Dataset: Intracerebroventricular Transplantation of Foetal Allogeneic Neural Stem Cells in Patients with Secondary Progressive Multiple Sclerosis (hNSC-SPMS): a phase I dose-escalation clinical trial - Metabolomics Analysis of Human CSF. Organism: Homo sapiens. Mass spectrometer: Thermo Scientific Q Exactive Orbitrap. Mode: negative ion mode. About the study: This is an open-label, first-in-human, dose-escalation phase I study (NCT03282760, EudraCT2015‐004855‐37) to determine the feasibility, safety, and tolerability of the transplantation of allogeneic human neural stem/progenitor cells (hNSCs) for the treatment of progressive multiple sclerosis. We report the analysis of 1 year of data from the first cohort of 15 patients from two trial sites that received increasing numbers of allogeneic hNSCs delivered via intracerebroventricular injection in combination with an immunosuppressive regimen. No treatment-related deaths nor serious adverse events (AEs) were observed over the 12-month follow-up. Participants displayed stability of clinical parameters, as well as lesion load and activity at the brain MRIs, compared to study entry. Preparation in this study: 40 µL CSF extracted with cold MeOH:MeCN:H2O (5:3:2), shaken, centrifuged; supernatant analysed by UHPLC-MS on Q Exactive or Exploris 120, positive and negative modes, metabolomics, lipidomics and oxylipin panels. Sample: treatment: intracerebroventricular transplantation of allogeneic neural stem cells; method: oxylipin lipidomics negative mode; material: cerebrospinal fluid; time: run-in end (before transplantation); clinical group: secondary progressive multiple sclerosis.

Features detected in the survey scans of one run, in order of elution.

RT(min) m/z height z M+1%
5.65 491.0904 1.2e5 - -
5.65 537.0775 1.1e5 - -
5.65 525.0772 1.1e5 - -
5.65 495.0483 8.9e4 - -
5.65 134.8934 8.6e4 - -
5.65 326.1874 6.5e4 - -
5.66 195.0144 5.3e4 - -
5.68 725.0866 3.3e5 1 51
5.68 707.0763 2.8e5 1 61
5.68 165.2606 2.7e5 - -
5.68 312.4971 2.1e5 - -
5.68 734.0960 1.4e5 - -
5.68 510.0102 1.2e5 - -
5.68 301.0412 8.6e4 - -
5.68 490.9976 7.2e4 - -
5.68 378.2762 6.4e4 - -
5.68 164.8200 3.1e5 - -
5.68 300.0434 2.3e5 - -
5.68 136.0467 1.7e5 - -
5.68 672.1475 1.6e5 1 55
5.68 167.0192 1.6e5 - -
5.68 582.0500 1.4e5 - -
5.68 717.1056 1.3e5 1 68
5.68 241.0388 1.1e5 - -
5.68 211.0457 1.0e5 - -
5.68 222.6799 8.8e4 - -
5.68 223.3759 8.4e4 - -
5.68 239.4452 8.0e4 - -
5.68 283.0858 7.3e4 - -
5.68 312.1721 6.5e4 - -
5.68 137.0240 6.1e4 - -
5.68 296.5126 4.4e4 - -
5.69 359.0839 3.3e5 1 29
5.69 313.6564 3.1e5 - -
5.69 433.1030 3.1e5 1 26
5.69 315.0574 3.0e5 - -
5.69 285.0649 1.9e5 - -
5.69 581.0500 1.9e5 - -
5.69 137.0440 1.4e5 - -
5.69 312.5065 1.1e5 - -
5.69 210.0660 9.4e4 - -
5.69 150.9877 8.8e4 - -
5.69 227.0217 8.5e4 - -
5.69 761.1315 8.3e4 - -
5.69 133.0678 8.2e4 - -
5.69 265.1478 8.1e4 - -
5.69 697.1701 8.0e4 - -
5.69 711.0746 7.9e4 - -
5.69 583.0278 7.7e4 - -
5.69 117.9273 4.7e4 - -
5.69 340.2036 4.7e4 - -
5.69 118.9611 4.3e4 - -
5.69 699.1861 3.0e5 1 60
5.69 164.8177 2.0e5 - -
5.69 243.0531 9.6e4 - -
5.69 499.3645 8.8e4 - -
5.69 169.0336 8.1e4 - -
5.69 749.0775 6.2e4 - -
5.69 238.6719 4.8e4 - -
5.69 422.1905 4.3e4 - -
5.69 432.0324 4.2e4 - -
5.70 313.6523 1.0e5 - -
5.70 162.8925 3.3e4 - -
5.70 745.1177 1.0e5 1 70
5.70 566.1638 2.3e4 - -
5.72 131.0351 5.4e4 - -
5.72 431.0330 1.1e5 - -
5.72 789.0507 2.6e4 - -
5.72 316.0579 2.2e4 - -
5.73 521.1370 1.6e5 1 50
5.73 613.0761 1.3e5 1 56
5.73 785.0545 1.1e5 1 64
5.74 795.1478 1.8e5 1 76
5.74 659.0272 2.5e5 1 61
5.74 669.1209 1.2e5 1 68
5.74 747.1177 4.9e4 - -
5.74 751.0770 2.7e4 - -
5.74 255.1349 2.7e4 - -
5.75 734.0650 1.3e5 1 43
5.75 655.0692 7.7e4 - -
5.75 642.0152 2.5e4 - -
5.75 100.9979 2.1e4 - -
5.75 156.8940 2.1e4 - -
5.75 597.0803 1.4e5 1 48
5.75 216.1236 2.3e4 - -
5.76 589.0701 1.3e5 - -
5.76 698.1467 1.2e5 - -
5.76 771.1161 1.1e5 1 72
5.76 715.1819 5.2e4 - -
5.76 682.1502 5.1e4 - -
5.76 591.0687 3.1e4 - -
5.76 739.1920 2.7e4 - -
5.76 696.1468 1.9e5 - -
5.76 522.3248 1.8e5 1 46
5.76 423.0093 1.7e5 1 42
5.76 697.1470 1.6e5 - -
5.76 539.0928 1.4e5 1 35
5.76 347.0112 1.4e5 - -
5.76 304.9643 1.3e5 - -
5.76 695.1660 1.2e5 - -
5.76 465.0565 1.1e5 1 39
5.76 710.1659 8.2e4 1 60
5.76 681.1509 7.0e4 - -
5.76 524.3309 5.8e4 - -
5.76 389.0585 5.7e4 - -
5.76 274.9718 4.7e4 - -
5.76 520.8508 4.5e4 - -
5.76 232.9243 4.5e4 - -
5.76 641.0139 4.2e4 - -
5.76 705.1416 4.1e4 - -
5.76 414.9976 4.0e4 - -
5.76 477.3434 3.7e4 - -
5.76 680.1548 3.3e4 - -
5.76 350.9695 3.3e4 - -
5.76 453.0380 3.1e4 - -
5.76 713.0567 2.6e4 - -
5.76 687.1136 2.4e4 - -
5.77 701.1662 2.6e5 1 64
5.77 164.8209 6.8e4 - -
5.77 703.1418 6.3e4 - -
5.77 393.0168 4.4e4 - -
5.77 754.1909 2.7e4 - -
5.77 507.0310 2.6e4 - -
5.78 699.1486 1.2e5 1 42
5.78 571.1119 6.8e4 1 48
5.78 463.0956 6.2e4 - -
5.78 415.0923 4.3e4 - -
5.78 312.5041 3.9e4 - -
5.78 169.0336 3.7e4 - -
5.78 111.0550 2.4e4 - -
5.78 719.1495 3.0e5 1 65
5.78 224.0314 2.8e5 - -
5.78 746.1688 8.4e4 - -
5.78 432.0314 3.8e4 - -
5.78 625.1676 2.4e4 - -
5.79 773.2057 6.7e4 1 60
5.79 167.0192 6.5e4 - -
5.79 239.4448 5.2e4 - -
5.79 761.1311 4.0e4 - -
5.79 150.9878 3.7e4 - -
5.79 748.1686 3.3e4 - -
5.79 119.0602 2.2e4 - -
5.79 240.0636 2.6e5 - -
5.79 490.9969 1.8e5 - -
5.79 165.2606 1.7e5 - -
5.79 164.8179 1.4e5 - -
5.79 756.1156 1.2e5 - -
5.79 757.1148 1.1e5 1 65
5.79 491.9981 9.8e4 - -
5.79 210.0658 7.5e4 - -
5.79 282.9950 6.4e4 - -
5.79 741.1179 5.7e4 - -
5.79 599.0604 5.5e4 1 55
5.79 492.9958 5.5e4 - -
5.79 323.2204 4.9e4 - -
5.79 238.6725 4.0e4 - -
5.79 755.1327 3.7e4 - -
5.79 643.0138 3.6e4 - -
5.79 736.0626 2.9e4 - -
5.79 137.0438 2.3e4 - -
5.80 677.0951 6.2e4 - -
5.80 587.5082 4.2e4 - -
5.80 595.4941 3.4e4 - -
5.80 255.2328 2.4e5 1 21
5.80 447.0641 1.2e5 1 32
5.80 403.3065 8.6e4 - -
5.80 281.2487 5.9e4 - -
5.80 613.5411 4.3e4 - -
5.81 357.0139 1.0e5 1 23
5.81 283.2643 5.4e4 - -
5.81 433.0117 2.3e4 - -
5.81 667.1417 1.7e5 1 58
5.81 685.1520 1.4e5 - -
5.81 686.1515 1.0e5 - -
5.81 687.1505 8.5e4 1 49
5.81 723.1246 7.6e4 - -
5.81 722.1274 4.3e4 - -
5.81 565.1090 3.2e4 - -
5.82 732.1214 2.9e4 - -
5.83 715.1260 2.0e5 1 66
5.83 793.1692 1.9e5 1 70
5.83 283.0858 7.0e4 - -
5.83 223.3751 6.0e4 - -
5.83 206.9963 4.5e4 - -
5.83 463.0592 4.2e4 - -
5.83 625.1488 2.9e5 1 46
5.83 797.1273 2.8e5 1 66
5.83 579.0699 2.0e5 1 53
5.83 761.1502 1.8e5 1 59
5.83 655.0664 1.0e5 - -
5.83 581.1048 8.9e4 1 49
5.83 656.0675 8.7e4 1 55
5.83 565.0163 5.8e4 - -
5.83 379.2687 2.9e4 - -
5.83 585.0450 2.3e4 - -
5.84 729.0864 3.1e4 - -
5.84 657.1587 2.1e5 1 38
5.84 713.0550 4.7e4 1 55
5.85 609.1536 3.7e4 - -
5.85 641.0131 3.5e4 - -
5.86 750.1361 4.2e4 - -
5.86 250.1195 2.2e4 - -
5.87 653.0867 3.0e5 1 63
5.87 779.1163 2.8e5 1 69
5.88 283.2642 1.6e5 1 20
5.88 138.0661 3.2e4 - -
5.89 719.1496 1.9e5 1 68
5.89 752.1945 7.1e4 1 72
5.89 773.2061 6.5e4 1 62
5.89 767.2076 4.0e4 - -
5.89 196.0720 2.3e4 - -
5.90 224.0313 1.1e5 - -
5.90 567.0885 2.5e5 1 43
5.90 749.1351 1.1e5 - -
5.90 563.1297 6.1e4 1 49
5.90 594.6327 5.7e4 - -
5.90 766.2089 4.5e4 - -
5.90 713.1465 2.6e4 - -
5.90 769.1880 2.6e4 - -
5.90 193.0724 2.3e4 - -
5.91 667.1418 1.1e5 - -
5.91 570.0861 3.2e4 - -
5.91 669.1442 3.3e4 - -
5.91 465.3042 3.2e4 - -
5.91 727.1091 3.2e4 - -
5.91 141.0295 2.8e4 - -
5.92 449.3126 4.7e4 - -
5.93 220.0722 2.7e4 - -
5.94 210.1243 2.7e4 - -
5.94 225.0778 2.1e4 - -
5.94 126.0184 2.5e4 - -
5.96 767.5320 3.4e4 - -
5.96 425.3637 2.8e4 - -
5.97 491.3594 5.9e4 1 41
5.97 174.0412 2.2e4 - -
5.98 263.1515 2.3e4 - -
5.99 795.5635 4.9e4 - -
5.99 781.5473 4.2e4 - -
5.99 769.5478 3.5e4 - -
5.99 473.3998 2.8e4 - -
6.00 115.9194 3.7e4 - -
6.00 151.0614 2.5e4 - -
6.00 159.0402 2.3e4 - -
6.00 294.1460 2.2e4 - -
6.01 219.0771 2.3e4 - -
6.03 618.4776 6.0e4 1 40
6.04 497.0928 4.0e4 - -
6.04 243.0886 2.2e4 - -
6.04 499.0901 2.2e4 - -
6.04 205.0613 2.1e4 - -
6.05 212.1036 2.3e4 - -
6.05 224.1287 2.5e4 - -
6.06 223.1197 2.6e4 - -
6.06 251.1401 2.4e4 - -
6.07 202.1079 2.6e4 - -
6.07 140.0453 2.6e4 - -
6.07 112.0754 2.6e4 - -
6.07 208.0974 2.3e4 - -
6.07 267.1352 2.1e4 - -
6.08 196.1085 2.9e4 - -
6.09 153.0295 2.6e4 - -
6.09 211.0728 2.3e4 - -
6.09 186.0414 2.2e4 - -
6.09 163.0697 2.1e4 - -
6.10 249.9781 2.9e4 - -
6.10 122.0110 2.2e4 - -
6.11 248.1041 2.5e4 - -
6.11 463.2341 2.2e4 - -
6.11 114.0741 2.2e4 - -
6.12 159.0191 2.5e4 - -
6.14 126.0185 2.6e4 - -
6.14 226.1194 2.3e4 - -
6.14 193.0725 2.1e4 - -
6.15 160.0142 2.9e4 - -
6.15 220.0723 2.4e4 - -
6.15 108.0078 2.2e4 - -
6.16 156.0194 2.4e4 - -
6.17 228.0776 2.1e4 - -
6.17 225.1604 2.1e4 - -
6.17 187.0506 2.1e4 - -
6.17 254.1046 2.1e4 - -
6.18 248.1040 2.3e4 - -
6.18 186.0414 2.3e4 - -
6.19 231.1135 2.1e4 - -
6.20 185.0713 2.5e4 - -
6.20 141.0297 2.2e4 - -
6.20 659.1570 2.2e4 - -
6.21 229.0728 2.3e4 - -
6.21 208.0974 2.3e4 - -
6.21 201.0664 2.6e4 - -
6.21 189.0411 2.3e4 - -
6.22 294.1461 2.6e4 - -
6.23 182.0718 2.7e4 - -
6.23 196.0511 2.5e4 - -
6.23 108.0078 2.3e4 - -
6.23 176.0710 2.2e4 - -
6.23 174.0412 2.1e4 - -
6.25 258.1247 2.4e4 - -
6.25 267.1353 2.1e4 - -
6.27 249.9781 2.1e4 - -
6.27 119.0432 2.4e4 - -
6.27 143.0478 2.3e4 - -
6.27 193.0725 2.1e4 - -
6.28 258.1354 2.1e4 - -
6.29 159.0191 3.2e4 - -
6.29 122.0109 2.5e4 - -
6.29 166.0693 2.2e4 - -
6.29 222.0782 2.2e4 - -
6.30 161.0539 2.3e4 - -
6.32 411.1580 2.6e4 - -
6.32 127.0390 2.3e4 - -
6.34 224.1035 2.2e4 - -
6.34 202.1079 2.7e4 - -
6.34 258.1354 2.2e4 - -
6.35 435.0823 2.3e4 - -
6.35 156.0194 2.2e4 - -
6.35 166.0693 2.1e4 - -
6.35 176.0709 2.1e4 - -
6.37 672.1004 2.1e4 - -
6.37 142.0148 2.1e4 - -
6.38 214.0617 2.3e4 - -
6.41 159.0191 2.3e4 - -
6.43 145.0586 2.4e4 - -
6.43 258.1248 2.4e4 - -
6.43 196.0510 2.1e4 - -
6.44 265.1558 2.4e4 - -
6.45 224.1036 2.2e4 - -
6.45 223.1198 2.1e4 - -
6.46 215.0570 2.3e4 - -
6.46 226.1193 2.2e4 - -
6.46 248.1041 2.4e4 - -
6.46 160.0616 2.3e4 - -
6.48 142.0148 2.2e4 - -
6.49 294.1461 2.7e4 - -
6.49 263.1515 2.8e4 - -
6.49 156.0194 2.2e4 - -
6.49 166.0693 2.1e4 - -
6.50 228.1139 2.7e4 - -
6.50 122.0109 2.1e4 - -
6.51 127.0390 2.2e4 - -
6.52 176.0710 2.3e4 - -
6.53 223.0730 2.1e4 - -
6.55 174.0412 2.4e4 - -
6.55 142.0148 2.1e4 - -
6.55 231.1135 2.4e4 - -
6.56 224.1287 2.3e4 - -
6.57 229.0728 2.3e4 - -
6.57 567.0887 2.3e4 - -
6.57 117.0081 2.2e4 - -
6.59 154.0275 2.4e4 - -
6.59 141.0296 2.2e4 - -
6.59 239.1036 2.1e4 - -
6.59 511.1161 2.2e4 - -
6.59 193.0726 2.1e4 - -
6.61 223.1197 2.2e4 - -
6.63 226.1194 2.3e4 - -
6.65 235.1450 2.1e4 - -
6.67 215.0094 2.1e4 - -
6.67 145.0586 2.4e4 - -
6.69 194.0465 2.5e4 - -
6.70 223.0729 2.1e4 - -
6.71 108.0078 2.3e4 - -
6.71 189.0410 2.1e4 - -
6.73 202.1079 2.4e4 - -
6.73 153.0295 2.1e4 - -
6.74 198.0415 2.8e4 - -
6.74 209.0827 2.3e4 - -
6.76 159.0191 2.3e4 - -
6.77 122.0110 2.4e4 - -
6.77 231.1136 2.1e4 - -
6.77 228.0776 2.3e4 - -
6.78 196.0511 2.4e4 - -
6.78 155.0897 2.3e4 - -
6.78 224.1288 2.2e4 - -
6.78 223.0731 2.1e4 - -
6.78 226.0983 2.1e4 - -
6.79 201.0665 2.5e4 - -
6.79 168.0195 2.1e4 - -
6.79 127.0390 2.2e4 - -
6.79 151.0614 2.1e4 - -
6.80 205.0613 2.3e4 - -
6.80 161.0539 2.1e4 - -
6.82 136.0757 2.3e4 - -
6.83 215.0570 2.2e4 - -
6.83 115.9195 2.2e4 - -
6.87 120.0272 2.5e4 - -
6.88 134.0111 2.4e4 - -
6.90 231.1136 2.2e4 - -
6.92 497.0929 2.3e4 - -
6.94 224.1287 2.2e4 - -
